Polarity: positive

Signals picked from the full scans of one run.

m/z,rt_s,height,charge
666.666,1023,1.1e2,-
669.568,1023,1.1e2,-
509.357,1023,9.7e1,-
541.436,1023,8.7e1,-
722.637,1023,8.4e1,-
717.567,1023,8.1e1,-
667.562,1023,8.0e1,-
412.379,1023,7.5e1,-
789.596,1023,6.3e1,-
720.716,1023,5.6e1,-
416.307,1023,4.3e1,-
503.425,1024,1.2e2,-
728.590,1024,9.8e1,-
420.348,1024,8.5e1,-
716.688,1024,7.6e1,-
705.540,1024,6.8e1,-
747.556,1024,6.3e1,-
768.665,1024,5.9e1,-
458.359,1024,5.5e1,-
780.672,1024,5.3e1,-
473.367,1024,1.4e2,-
487.382,1024,1.4e2,-
527.425,1024,1.3e2,-
647.609,1024,1.2e2,-
569.459,1024,1.2e2,-
499.395,1024,1.2e2,-
453.405,1024,1.1e2,-
541.540,1024,1.0e2,-
460.377,1024,8.7e1,-
623.504,1024,8.4e1,-
527.525,1024,7.8e1,-
716.547,1024,7.2e1,-
689.656,1024,6.8e1,-
500.511,1024,6.4e1,-
733.573,1024,5.9e1,-
783.625,1024,4.9e1,-
432.353,1024,4.7e1,-
517.435,1025,1.5e2,-
479.420,1025,1.4e2,-
652.651,1025,1.4e2,-
437.374,1025,1.3e2,-
468.447,1025,1.3e2,-
447.358,1025,1.2e2,-
435.366,1025,1.0e2,-
443.329,1025,9.5e1,-
554.438,1025,9.1e1,-
688.520,1025,8.7e1,-
695.589,1025,8.4e1,-
718.689,1025,8.0e1,-
542.559,1025,6.6e1,-
741.609,1025,6.3e1,-
442.433,1025,5.2e1,-
418.332,1025,5.0e1,-
467.421,1025,1.4e2,-
682.605,1025,1.4e2,-
597.496,1025,1.0e2,-
661.629,1025,9.4e1,-
381.318,1025,8.6e1,-
616.453,1025,8.3e1,-
672.510,1025,7.4e1,-
368.318,1025,6.4e1,-
444.341,1025,5.7e1,-
638.644,1026,1.5e2,-
688.638,1026,1.4e2,-
746.563,1026,9.9e1,-
456.440,1026,9.4e1,-
472.379,1026,6.8e1,-
433.346,1026,5.8e1,-
730.688,1026,5.6e1,-
678.660,1026,1.4e2,-
671.584,1026,1.2e2,-
583.585,1026,1.2e2,-
335.279,1026,1.1e2,-
411.354,1026,8.9e1,-
513.513,1026,7.9e1,-
471.357,1026,7.1e1,-
533.350,1026,6.5e1,-
739.613,1026,6.0e1,-
537.166,1026,4.7e1,-
569.571,1027,1.3e2,-
688.652,1027,1.3e2,-
599.513,1027,1.3e2,-
651.643,1027,1.2e2,-
638.535,1027,1.1e2,-
403.296,1027,6.9e1,-
744.707,1027,5.3e1,-
398.369,1027,5.3e1,-
349.287,1027,4.6e1,-
413.380,1027,4.5e1,-
654.579,1027,1.6e2,-
692.680,1027,1.1e2,-
501.408,1027,1.1e2,-
421.348,1027,8.9e1,-
691.669,1027,8.5e1,-
392.305,1027,7.8e1,-
409.348,1027,5.7e1,-
431.332,1027,5.1e1,-
517.428,1028,1.5e2,-
682.615,1028,1.2e2,-
643.573,1028,1.1e2,-
623.514,1028,8.1e1,-
354.290,1028,7.6e1,-
718.703,1028,7.0e1,-
369.316,1028,6.3e1,-
336.292,1028,5.7e1,-
703.679,1028,5.6e1,-
663.645,1028,1.1e2,-
555.441,1028,9.8e1,-
291.252,1028,6.1e1,-
428.412,1028,6.0e1,-
355.289,1028,5.0e1,-
463.392,1029,1.5e2,-
655.564,1029,1.1e2,-
395.329,1029,9.7e1,-
724.653,1029,7.9e1,-
738.658,1029,6.7e1,-
433.349,1029,6.7e1,-
653.662,1029,6.3e1,-
457.342,1029,6.2e1,-
525.407,1029,6.2e1,-
707.480,1029,5.9e1,-
432.347,1029,4.9e1,-
462.396,1029,1.5e2,-
690.667,1029,1.5e2,-
484.480,1029,1.3e2,-
596.498,1029,1.1e2,-
703.541,1029,1.0e2,-
659.612,1029,9.3e1,-
597.486,1029,9.0e1,-
556.566,1029,7.9e1,-
639.645,1029,7.8e1,-
499.493,1029,6.7e1,-
500.401,1029,6.6e1,-
409.355,1029,5.9e1,-
451.392,1030,1.5e2,-
631.580,1030,1.4e2,-
425.375,1030,1.1e2,-
685.588,1030,1.1e2,-
456.446,1030,1.0e2,-
669.576,1030,1.0e2,-
434.366,1030,8.7e1,-
744.575,1030,8.5e1,-
533.360,1030,7.0e1,-
679.557,1030,6.4e1,-
757.614,1030,5.7e1,-
705.688,1030,5.6e1,-
760.555,1030,5.6e1,-
774.579,1030,4.7e1,-
657.559,1030,1.4e2,-
641.544,1030,1.2e2,-
627.533,1030,1.2e2,-
439.390,1030,1.2e2,-
437.378,1030,1.1e2,-
692.686,1030,1.0e2,-
745.566,1030,7.1e1,-
610.181,1030,6.5e1,-
793.526,1030,5.2e1,-
531.443,1031,1.5e2,-
585.492,1031,1.5e2,-
527.524,1031,1.1e2,-
423.347,1031,1.1e2,-
429.316,1031,8.7e1,-
732.498,1031,7.9e1,-
705.515,1031,7.0e1,-
402.289,1031,5.6e1,-
601.524,1032,1.5e2,-
695.498,1032,1.1e2,-
665.650,1032,1.1e2,-
395.336,1032,9.6e1,-
446.345,1032,9.4e1,-
471.366,1032,8.6e1,-
501.406,1032,1.3e2,-
731.481,1032,1.3e2,-
512.402,1032,1.3e2,-
613.514,1032,1.2e2,-
704.682,1032,1.2e2,-
747.527,1032,1.1e2,-
680.466,1032,9.7e1,-
584.596,1032,9.0e1,-
689.531,1032,8.5e1,-
392.306,1032,6.7e1,-
644.476,1032,6.3e1,-
377.309,1032,4.5e1,-
626.548,1033,1.5e2,-
450.396,1033,1.5e2,-
503.422,1033,1.4e2,-
583.593,1033,1.1e2,-
489.404,1033,1.1e2,-
443.327,1033,1.0e2,-
460.383,1033,8.6e1,-
687.628,1033,8.1e1,-
514.523,1033,7.8e1,-
217.106,1033,7.5e1,-
418.327,1033,5.7e1,-
736.517,1033,5.6e1,-
571.583,1033,4.1e1,-
640.560,1033,1.5e2,-
545.464,1033,1.5e2,-
555.554,1033,1.1e2,-
448.382,1033,1.1e2,-
